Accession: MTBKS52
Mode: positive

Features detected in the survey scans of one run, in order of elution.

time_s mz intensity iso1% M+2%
985 110.019 5.1e0 - -
986 273.169 2.8e1 - -
986 413.277 2.6e1 - -
986 692.692 2.0e1 - -
986 674.670 2.0e1 - -
986 700.663 1.7e1 - -
986 339.355 1.5e1 - -
986 112.115 1.2e1 - -
986 284.919 8.8e0 - -
986 551.550 2.6e1 - -
986 698.658 1.8e1 - -
986 556.478 1.7e1 - -
986 157.089 1.0e1 - -
986 484.493 8.1e0 - -
987 574.542 2.5e1 - -
987 573.510 1.9e1 - -
987 112.517 8.1e0 - -
987 611.203 3.9e1 - -
987 594.599 3.6e1 - -
987 596.608 3.1e1 - -
987 588.554 2.2e1 - -
987 597.525 1.3e1 - -
987 679.679 1.3e1 - -
987 670.617 1.2e1 - -
988 678.703 2.1e1 - -
988 217.111 2.1e1 - -
988 140.996 1.9e1 - -
988 170.097 1.7e1 - -
988 526.433 1.3e1 - -
988 149.931 1.1e1 - -
988 482.388 6.1e0 - -
988 579.560 3.1e1 - -
988 664.675 2.6e1 - -
988 638.677 2.1e1 - -
988 561.514 1.7e1 - -
988 100.079 6.1e0 - -
989 592.581 3.8e1 - -
989 391.292 2.0e1 - -
989 548.514 1.9e1 - -
989 147.941 1.0e1 - -
989 265.974 6.2e0 - -
989 596.626 2.8e1 - -
989 626.651 2.5e1 - -
989 686.668 2.0e1 - -
989 534.499 1.7e1 - -
989 111.523 1.3e1 - -
989 689.659 1.3e1 - -
989 435.363 6.1e0 - -
989 115.963 5.6e0 - -
990 632.620 2.9e1 - -
990 184.993 2.7e1 - -
990 453.797 1.8e1 - -
990 576.550 3.5e1 - -
990 927.237 1.5e1 - -
991 596.612 3.1e1 - -
991 549.502 1.4e1 - -
991 497.480 1.0e1 - -
991 525.530 1.5e1 - -
991 505.468 8.1e0 - -
992 648.654 2.8e1 - -
992 595.604 2.5e1 - -
992 572.529 1.5e1 - -
992 559.499 1.2e1 - -
992 709.739 8.1e0 - -
992 564.559 3.0e1 - -
992 593.576 2.4e1 - -
992 577.558 2.1e1 - -
992 591.558 2.1e1 - -
992 399.316 1.7e1 - -
992 259.152 1.1e1 - -
993 103.958 3.7e1 - -
993 568.583 3.4e1 - -
993 610.634 3.0e1 - -
993 555.579 1.8e1 - -
993 561.516 2.3e1 - -
993 670.638 1.6e1 - -
993 186.985 1.3e1 - -
993 619.451 1.2e1 - -
993 555.593 8.0e0 - -
993 113.020 6.1e0 - -
994 549.524 2.0e1 - -
994 124.089 1.2e1 - -
994 580.592 4.0e1 - -
994 534.515 1.8e1 - -
994 141.001 1.7e1 - -
994 556.584 1.6e1 - -
995 273.179 2.8e1 - -
995 605.578 2.7e1 - -
995 637.646 1.6e1 - -
995 170.096 1.3e1 - -
995 662.657 2.7e1 - -
995 184.989 1.8e1 - -
995 589.567 1.8e1 - -
995 229.149 1.2e1 - -
996 250.179 1.1e1 - -
996 726.712 8.1e0 - -
996 590.566 3.8e1 - -
996 621.615 2.6e1 - -
996 616.579 2.5e1 - -
996 596.629 2.2e1 - -
996 145.957 9.1e0 - -
996 142.994 6.1e0 - -
997 578.560 3.5e1 - -
997 618.594 3.5e1 - -
997 678.701 2.3e1 - -
997 643.604 1.1e1 - -
997 273.175 3.5e1 - -
997 562.537 2.6e1 - -
997 635.628 1.9e1 - -
997 565.546 1.8e1 - -
997 157.091 1.3e1 - -
998 536.529 2.0e1 - -
998 217.104 1.6e1 - -
998 647.627 1.6e1 - -
998 558.502 1.1e1 - -
998 226.950 8.1e0 - -
998 338.346 3.7e1 - -
998 521.525 5.1e0 - -
999 580.582 3.3e1 - -
999 574.536 2.5e1 - -
999 512.532 1.6e1 - -
999 573.511 1.4e1 - -
1000 536.519 2.5e1 - -
1000 520.502 1.1e1 - -
1000 141.986 9.7e0 - -
1000 687.669 9.1e0 - -
1001 540.553 2.6e1 - -
1001 602.574 2.4e1 - -
1001 548.523 2.6e1 - -
1001 666.699 1.9e1 - -
1001 149.937 1.1e1 - -
1001 129.060 7.1e0 - -
1002 636.635 3.0e1 - -
1002 596.610 2.7e1 - -
1002 567.570 2.1e1 - -
1002 686.662 1.5e1 - -
1002 112.090 1.1e1 - -
1002 545.501 6.1e0 - -
1002 273.171 2.9e1 - -
1002 674.669 2.3e1 - -
1002 265.976 1.1e1 - -
1002 377.328 5.1e0 - -
1003 612.627 1.3e1 - -
1003 689.643 1.1e1 - -
1003 657.623 9.1e0 - -
1003 608.613 3.8e1 - -
1003 564.559 3.3e1 - -
1003 533.488 1.6e1 - -
1003 105.959 1.2e1 - -
1003 583.484 1.0e1 - -
1004 618.589 2.9e1 - -
1004 182.196 2.5e1 - -
1004 581.595 2.1e1 - -
1004 139.992 1.5e1 - -
1004 520.479 1.4e1 - -
1004 600.534 1.2e1 - -
1004 547.498 1.2e1 - -
1004 620.622 3.4e1 - -
1004 705.672 1.1e1 - -
1004 100.508 7.1e0 - -
1004 107.971 4.1e0 - -
1005 634.646 2.8e1 - -
1005 647.619 2.1e1 - -
1005 720.692 2.1e1 - -
1005 560.503 1.8e1 - -
1005 736.711 1.2e1 - -
1005 226.960 1.1e1 - -
1005 604.583 3.1e1 - -
1005 619.597 2.6e1 - -
1005 614.570 2.1e1 - -
1005 171.153 8.3e0 - -
1006 594.605 3.9e1 - -
1006 620.611 3.4e1 - -
1006 548.520 1.7e1 - -
1006 512.512 1.5e1 - -
1006 627.538 1.1e1 - -
1006 149.931 1.0e1 - -
1006 535.505 2.2e1 - -
1006 522.517 2.1e1 - -
1006 102.085 1.4e1 - -
1006 265.972 1.2e1 - -
1007 338.351 3.1e1 - -
1007 170.101 1.7e1 - -
1007 582.605 3.5e1 - -
1007 552.563 2.8e1 - -
1007 635.624 2.3e1 - -
1007 663.485 1.4e1 - -
1007 301.167 1.2e1 - -
1008 562.546 2.9e1 - -
1008 609.629 2.2e1 - -
1008 496.483 1.3e1 - -
1008 579.578 2.7e1 - -
1008 565.565 2.5e1 - -
1008 664.675 2.4e1 - -
1008 541.134 1.4e1 - -
1008 733.711 1.0e1 - -
1008 124.091 9.4e0 - -
1008 157.082 7.4e0 - -
1009 443.340 1.4e1 - -
1009 696.630 1.3e1 - -
